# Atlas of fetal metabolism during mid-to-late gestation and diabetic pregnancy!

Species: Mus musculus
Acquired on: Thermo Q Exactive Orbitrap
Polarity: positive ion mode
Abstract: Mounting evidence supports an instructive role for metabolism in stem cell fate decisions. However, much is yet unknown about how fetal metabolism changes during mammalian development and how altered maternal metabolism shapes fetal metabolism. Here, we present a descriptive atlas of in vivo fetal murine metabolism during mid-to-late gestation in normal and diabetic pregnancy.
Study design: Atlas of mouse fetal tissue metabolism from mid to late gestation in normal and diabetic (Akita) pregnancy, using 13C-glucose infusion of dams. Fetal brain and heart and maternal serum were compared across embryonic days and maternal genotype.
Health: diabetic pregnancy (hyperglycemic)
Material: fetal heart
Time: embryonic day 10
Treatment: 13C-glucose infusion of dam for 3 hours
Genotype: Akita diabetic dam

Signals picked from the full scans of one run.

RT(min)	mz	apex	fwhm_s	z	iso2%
7.21	189.075	1.3e5	13	-	-
7.21	273.017	1.3e5	9	-	-
7.21	346.106	1.3e5	16	-	-
7.21	86.060	1.3e5	13	-	-
7.21	104.107	1.2e5	16	-	-
7.21	314.145	1.2e5	25	-	-
7.21	232.081	1.0e5	15	-	-
7.21	191.102	1.0e5	13	-	-
7.21	229.118	9.8e4	22	-	-
7.21	233.055	9.2e4	10	-	-
7.21	330.138	8.0e4	12	-	-
7.21	217.118	7.6e4	12	-	-
7.21	212.138	6.8e4	16	-	-
7.21	406.127	6.7e4	12	-	-
7.21	114.055	6.6e4	16	-	-
7.21	212.076	5.7e4	41	-	-
7.21	183.040	5.4e4	52	-	-
7.21	86.096	5.4e4	15	-	-
7.21	233.113	5.0e4	13	-	-
7.21	234.039	4.4e4	39	-	-
7.21	263.236	4.3e4	54	-	-
7.21	98.983	4.2e4	13	-	-
7.21	178.050	3.6e4	13	-	-
7.26	132.087	2.7e5	22	-	-
7.26	258.218	2.7e5	12	-	-
7.26	257.997	2.3e5	16	-	-
7.26	258.137	1.6e5	16	-	-
7.26	504.322	1.4e5	16	1	-
7.26	90.064	1.3e5	9	-	-
7.26	362.083	1.3e5	12	-	-
7.26	301.142	1.2e5	12	-	-
7.26	284.105	1.2e5	16	-	-
7.26	297.289	1.2e5	32	-	-
7.26	446.158	9.1e4	9	-	-
7.26	140.034	9.1e4	25	-	-
7.26	328.186	8.1e4	12	-	-
7.26	90.078	7.9e4	15	-	-
7.26	212.011	7.7e4	45	-	-
7.26	468.108	7.0e4	15	-	-
7.26	203.139	6.9e4	12	-	-
7.26	90.032	5.9e4	18	-	-
7.26	442.051	5.8e4	12	-	-
7.26	316.284	3.1e4	36	-	-
7.31	465.098	3.4e5	15	1	-
7.31	150.086	3.4e5	15	-	-
7.31	590.112	2.6e5	15	1	-
7.31	626.079	2.1e5	15	-	-
7.31	715.126	2.0e5	18	-	-
7.31	258.068	1.6e5	19	-	-
7.31	404.205	1.4e5	15	-	-
7.31	518.091	1.4e5	15	-	-
7.31	126.060	1.3e5	9	-	-
7.31	263.145	1.3e5	19	-	-
7.31	389.178	1.2e5	15	-	-
7.31	258.052	8.7e4	19	-	-
7.31	125.983	8.6e4	15	-	-
7.31	405.208	8.1e4	12	-	-
7.31	201.159	8.1e4	25	-	-
7.31	717.124	7.6e4	39	-	-
7.31	131.082	6.1e4	19	-	-
7.31	296.257	5.7e4	35	-	-
7.31	256.263	5.5e4	45	-	-
7.31	387.179	5.3e4	22	-	-
7.31	502.315	4.8e4	48	-	-
7.31	298.273	4.8e4	54	-	-
7.31	278.247	4.6e4	19	-	-
7.31	212.114	4.3e4	45	-	-
7.31	876.106	4.2e4	12	-	-
7.31	93.075	4.1e4	12	-	-
7.31	452.321	2.7e4	96	-	-
7.36	167.048	3.1e5	19	-	-
7.36	192.159	3.0e5	18	-	-
7.36	343.163	2.6e5	22	-	-
7.36	84.045	2.5e5	12	-	-
7.36	501.065	2.5e5	15	-	-
7.36	114.066	2.1e5	28	-	-
7.36	127.021	1.9e5	16	-	-
7.36	393.076	1.0e5	12	-	-
7.36	127.019	9.6e4	19	-	-
7.36	204.122	9.0e4	53	-	-
7.36	90.058	6.8e4	19	-	-
7.36	751.092	6.8e4	12	-	-
7.36	206.048	6.6e4	19	-	-
7.36	72.056	5.9e4	16	-	-
7.36	110.007	5.7e4	12	-	-
7.36	87.079	4.5e4	16	-	-
7.36	90.050	3.7e4	15	-	-
7.36	154.044	3.6e4	815	-	-
7.41	126.007	2.6e5	19	-	-
7.41	559.157	1.8e5	28	1	-
7.41	311.123	5.0e4	19	-	-
7.41	248.169	3.0e4	28	-	-
7.46	129.066	1.9e5	25	-	-
7.46	485.070	1.8e5	16	-	-
7.46	610.084	1.5e5	16	-	-
7.46	353.086	1.2e5	22	1	-
7.46	735.098	1.0e5	15	-	-
7.46	352.083	9.2e4	22	-	-
7.46	136.061	8.5e4	25	-	-
7.46	272.079	7.8e4	22	-	-
7.46	132.197	7.7e4	25	-	-
7.46	90.065	7.0e4	22	-	-
7.46	360.055	6.7e4	16	-	-
7.46	272.090	6.4e4	19	-	-
7.46	860.111	5.7e4	13	-	-
7.46	278.099	5.3e4	25	-	-
7.46	542.067	4.7e4	16	-	-
7.46	225.123	4.6e4	16	-	-
7.46	335.069	4.4e4	13	-	-
7.46	189.123	4.3e4	31	-	-
7.46	598.098	3.5e4	15	-	-
7.52	101.071	2.7e5	25	-	-
7.52	171.076	2.0e5	25	-	-
7.52	351.079	2.0e5	22	-	-
7.52	147.099	1.7e5	25	-	-
7.52	152.093	1.6e5	25	-	-
7.52	132.118	1.6e5	16	-	-
7.52	92.017	1.3e5	22	-	-
7.52	522.119	1.1e5	13	-	-
7.52	789.127	9.0e4	19	-	-
7.52	131.047	6.1e4	19	-	-
7.52	237.037	6.0e4	16	-	-
7.52	156.100	5.6e4	34	-	-
7.52	133.044	5.0e4	16	-	-
7.52	669.131	5.0e4	16	-	-
7.52	86.051	3.0e4	41	-	-
7.52	473.083	3.0e4	13	-	-
7.57	147.069	3.3e5	25	-	-
7.57	147.124	3.3e5	16	-	-
7.57	147.101	2.4e5	25	-	-
7.57	147.088	2.2e5	22	-	-
7.57	147.053	1.8e5	19	-	-
7.57	147.061	1.8e5	22	-	-
7.57	321.114	1.7e5	28	-	-
7.57	147.065	1.6e5	25	-	-
7.57	146.165	1.6e5	56	-	-
7.57	258.075	1.3e5	31	-	-
7.57	147.066	1.2e5	22	-	-
7.57	130.066	1.1e5	25	-	-
7.57	123.055	9.6e4	22	-	-
7.57	156.069	8.1e4	28	-	-
7.57	116.034	6.4e4	22	-	-
7.57	469.075	5.6e4	12	-	-
7.57	268.102	5.3e4	19	-	-
7.57	110.040	4.7e4	22	-	-
7.57	360.169	4.7e4	19	-	-
7.57	217.129	4.4e4	22	-	-
7.57	212.117	3.9e4	25	-	-
7.57	155.106	2.7e4	86	-	-
7.62	147.051	2.0e5	19	-	-
7.62	190.118	1.6e5	22	-	-
7.62	132.066	1.5e5	12	-	-
7.62	219.039	1.4e5	19	-	-
7.62	156.098	1.3e5	22	-	-
7.62	473.118	1.3e5	19	1	-
7.62	212.086	9.8e4	22	-	-
7.62	87.056	7.0e4	22	-	-
7.62	302.145	6.5e4	19	-	-
7.62	112.087	6.4e4	108	-	-
7.62	323.144	6.0e4	16	-	-
7.62	382.037	5.6e4	12	-	-
7.62	134.057	4.1e4	16	-	-
7.62	244.165	3.7e4	15	-	-
7.62	367.149	3.6e4	16	-	-
7.62	725.194	3.5e4	16	-	-
7.62	151.087	2.9e4	25	-	-
7.62	157.097	2.7e4	16	-	-
7.67	167.034	2.0e5	19	-	-
7.67	157.074	1.5e5	28	-	-
7.67	231.133	1.2e5	19	-	-
7.67	220.081	9.4e4	19	-	-
7.67	204.134	7.6e4	19	-	-
7.67	344.147	6.5e4	22	-	-
7.67	147.112	6.2e4	19	-	-
7.67	272.171	6.0e4	25	-	-
7.67	190.050	5.1e4	16	-	-
7.67	185.032	5.0e4	12	-	-
7.67	295.113	4.9e4	19	-	-
7.67	130.010	4.7e4	22	-	-
7.67	173.081	4.0e4	28	-	-
7.67	212.136	3.9e4	15	-	-
7.67	301.133	3.6e4	15	-	-
7.67	163.061	2.9e4	15	-	-
7.67	82.052	2.4e4	19	-	-
7.67	385.207	2.4e4	19	-	-
7.67	245.112	2.4e4	16	-	-
7.72	278.124	3.3e5	22	1	-
7.72	330.072	2.4e5	16	-	-
7.72	219.097	2.3e5	19	-	-
7.72	365.104	1.3e5	16	-	-
7.72	191.091	6.2e4	12	-	-
7.72	212.013	6.0e4	25	-	-
7.72	196.127	5.9e4	38	-	-
7.72	156.085	4.0e4	16	-	-
7.72	156.050	3.9e4	16	-	-
7.72	161.128	3.7e4	19	-	-
7.72	284.133	2.3e4	19	-	-
7.78	360.149	2.7e5	28	1	-
7.78	265.023	2.3e5	19	-	-
7.78	152.073	2.2e5	16	-	-
7.78	361.182	1.5e5	16	-	-
7.78	291.084	1.4e5	19	1	-
7.78	209.121	1.1e5	28	-	-
7.78	301.142	1.0e5	19	-	-
7.78	233.076	9.7e4	16	-	-
7.78	519.178	9.0e4	16	-	-
7.78	293.091	8.9e4	19	-	-
7.78	616.175	7.0e4	63	1	-
7.78	282.049	5.5e4	13	-	-
7.78	191.110	4.7e4	56	-	-
7.78	276.083	2.8e4	19	-	-
7.78	155.070	2.8e4	12	-	-
7.78	550.159	2.7e4	13	-	-
7.78	299.305	2.6e4	19	-	-
7.83	190.070	3.7e5	16	-	-
7.83	208.118	3.7e5	28	-	-
7.83	315.157	3.0e5	67	1	-
7.83	214.138	2.0e5	31	-	-
7.83	212.130	1.4e5	13	-	-
7.83	212.104	1.1e5	70	-	-
7.83	156.056	1.1e5	22	-	-
7.83	86.060	8.6e4	28	-	-
7.83	352.100	8.6e4	19	-	-
7.83	148.053	7.6e4	13	-	-
7.83	98.983	7.1e4	19	-	-
7.83	211.127	6.9e4	28	-	-
7.83	657.273	6.9e4	19	-	-
7.83	448.088	5.7e4	13	-	-
7.83	117.066	5.2e4	31	-	-
7.83	87.044	4.5e4	19	-	-
7.83	318.129	4.1e4	73	-	-
7.83	166.086	3.2e4	44	-	-
7.83	151.096	2.4e4	619	-	-
7.83	74.097	2.2e4	13	-	-
7.88	184.060	3.1e5	35	-	-
7.88	491.156	2.9e5	19	1	-
7.88	367.163	2.3e5	38	1	-
7.88	184.094	1.8e5	25	-	-
7.88	471.139	1.6e5	19	1	-
7.88	124.999	1.5e5	12	-	-
7.88	109.060	1.4e5	22	-	-
7.88	629.251	1.3e5	16	1	-
7.88	148.066	1.1e5	25	-	-
7.88	263.049	1.1e5	19	-	-
7.88	493.121	9.5e4	16	-	-
7.88	435.126	7.6e4	12	-	-
7.88	210.124	7.2e4	25	-	-
7.88	513.138	6.9e4	22	-	-
7.88	148.013	6.5e4	19	-	-
7.88	340.027	5.3e4	28	-	-
7.88	149.043	4.5e4	19	-	-
7.88	531.135	4.2e4	19	-	-
7.88	490.175	4.0e4	16	-	-
7.88	238.044	3.4e4	25	-	-
7.88	422.204	3.3e4	25	-	-
7.88	304.247	2.5e4	61	-	-
7.88	166.097	2.3e4	70	-	-
7.93	399.128	2.7e5	16	-	-
7.93	359.147	2.1e5	22	-	-
7.93	98.984	1.7e5	19	-	-
7.93	477.160	1.4e5	16	-	-
7.93	367.064	1.1e5	16	-	-
7.93	499.142	5.9e4	12	-	-
7.93	150.047	5.4e4	19	-	-
7.93	356.031	4.8e4	16	-	-
7.93	113.000	4.0e4	22	-	-
7.93	237.196	4.0e4	38	-	-
7.93	421.110	3.3e4	22	-	-
7.93	166.107	3.2e4	102	-	-
7.93	98.982	3.2e4	15	-	-
7.98	339.142	3.6e5	22	1	-
7.98	184.089	3.3e5	22	-	-
7.98	184.086	3.1e5	22	-	-
7.98	184.054	3.1e5	12	-	-
7.98	389.120	2.3e5	15	-	-
7.98	184.050	1.4e5	28	-	-
7.98	184.272	1.2e5	22	-	-
7.98	86.096	9.7e4	19	-	-
7.98	184.112	8.3e4	12	-	-
7.98	355.114	7.8e4	19	-	-
7.98	501.112	6.7e4	15	-	-
7.98	184.027	6.6e4	19	-	-
7.98	148.035	6.4e4	28	-	-
7.98	578.225	5.8e4	12	-	-
7.98	331.069	5.7e4	32	-	-
7.98	339.107	5.2e4	13	-	-
7.98	91.784	4.6e4	12	-	-
7.98	91.286	4.0e4	28	-	-
7.98	104.062	3.6e4	12	-	-
7.98	71.073	3.5e4	15	-	-
7.98	249.108	3.5e4	28	-	-
7.98	329.004	3.3e4	326	-	-
7.98	150.060	2.8e4	28	-	-
8.04	184.005	3.2e5	19	-	-
8.04	353.107	2.2e5	22	1	-
8.04	203.114	1.9e5	25	-	-
8.04	175.108	1.7e5	28	-	-
8.04	318.047	1.5e5	19	-	-
8.04	136.051	1.2e5	12	-	-
8.04	297.587	1.2e5	19	-	-
8.04	148.039	1.0e5	19	-	-
8.04	473.137	7.3e4	19	-	-
8.04	148.065	6.6e4	25	-	-
8.04	185.046	6.2e4	19	-	-
8.04	146.980	5.4e4	267	-	-
8.04	170.042	4.7e4	25	-	-
8.04	103.059	4.4e4	22	-	-
8.04	377.150	3.9e4	22	-	-
8.09	118.061	3.4e5	9	-	-
8.09	222.029	1.6e5	25	-	-
8.09	183.873	9.4e4	28	-	-
8.09	285.119	9.0e4	19	-	-
8.09	359.168	8.6e4	16	-	-
8.09	351.109	5.8e4	16	-	-
8.09	284.032	5.6e4	22	-	-
8.09	423.182	5.3e4	28	-	-
8.09	136.062	3.7e4	26	-	-
8.09	158.117	3.6e4	619	-	-
8.09	301.126	2.7e4	13	-	-
8.14	144.065	3.5e5	22	1	-
8.14	168.043	1.9e5	22	-	-
8.14	428.178	1.3e5	16	-	-
8.14	401.150	1.2e5	19	-	-
8.14	156.098	9.6e4	26	-	-
8.14	336.139	8.0e4	16	-	-
8.14	417.142	6.7e4	25	-	-
8.14	381.102	6.3e4	13	-	-
8.14	384.114	5.6e4	13	-	-
8.14	404.160	3.6e4	16	-	-
8.14	111.055	3.3e4	73	-	-
8.20	159.076	2.2e5	22	-	-
8.20	137.055	1.6e5	13	-	-
8.20	373.163	1.4e5	19	-	-
8.20	158.044	1.3e5	19	-	-
8.20	156.083	7.7e4	42	-	-
8.20	246.155	7.1e4	22	-	-
8.20	198.084	6.8e4	13	-	-
8.20	402.153	6.6e4	25	-	-
8.20	339.092	6.4e4	13	-	-
8.20	88.040	6.2e4	19	-	-
8.20	116.034	5.4e4	19	-	-
8.20	358.121	4.7e4	16	-	-
8.20	281.266	4.6e4	36	-	-
8.20	401.139	4.4e4	16	-	-
8.20	218.149	4.4e4	19	-	-
8.20	329.148	3.9e4	13	-	-
8.20	190.025	3.2e4	13	-	-
8.20	297.289	2.8e4	61	-	-
8.20	519.177	2.8e4	39	-	-
8.20	248.160	2.5e4	13	-	-
8.20	404.206	2.4e4	36	-	-
8.20	299.305	1.9e4	65	-	-
8.25	250.050	1.0e5	39	-	-
8.25	249.053	6.7e4	19	-	-
8.25	238.092	6.5e4	57	-	-
8.25	456.200	5.9e4	16	-	-
8.25	123.040	5.0e4	79	-	-
8.25	198.037	4.9e4	16	-	-
8.25	156.026	4.7e4	13	-	-
8.25	178.008	4.1e4	16	-	-
8.25	162.054	4.0e4	13	-	-
8.25	188.128	3.6e4	591	-	-
8.25	271.103	3.2e4	16	-	-
8.25	134.028	3.1e4	13	-	-
8.25	161.092	2.6e4	19	-	-
8.25	260.074	2.3e4	13	-	-
8.25	169.133	2.2e4	544	-	-
8.25	175.119	2.1e4	16	-	-
8.25	310.018	2.1e4	13	-	-
8.25	89.043	1.8e4	13	-	-
8.25	504.191	1.6e4	13	-	-
8.30	298.101	7.7e4	16	-	-
8.30	156.070	7.1e4	35	-	-
8.30	288.037	5.2e4	19	-	-
8.30	302.063	4.5e4	19	-	-
8.30	378.068	3.8e4	13	-	-
8.30	226.038	2.8e4	13	-	-
8.30	328.056	2.5e4	13	-	-
8.30	381.078	2.4e4	29	-	-
8.30	168.077	1.9e4	29	-	-
8.30	128.045	1.8e4	13	-	-
8.30	261.120	1.7e4	29	-	-
8.30	284.133	1.4e4	49	-	-
8.30	167.106	1.3e4	182	-	-
8.36	173.021	2.7e5	16	-	-
8.36	365.104	1.5e5	32	1	-
8.36	306.075	1.3e5	19	1	-
8.36	489.113	1.3e5	16	1	-
8.36	260.087	8.4e4	19	-	-
8.36	176.031	7.7e4	16	-	-
8.36	156.040	7.6e4	22	-	-
8.36	195.003	7.4e4	16	-	-
8.36	406.126	6.1e4	19	-	-
8.36	313.122	5.6e4	16	-	-
8.36	169.032	5.4e4	55	-	-
8.36	560.078	5.2e4	19	-	-
8.36	282.118	4.7e4	19	-	-
8.36	288.064	4.2e4	16	-	-
8.36	164.055	4.2e4	22	-	-
8.36	476.160	2.8e4	22	-	-
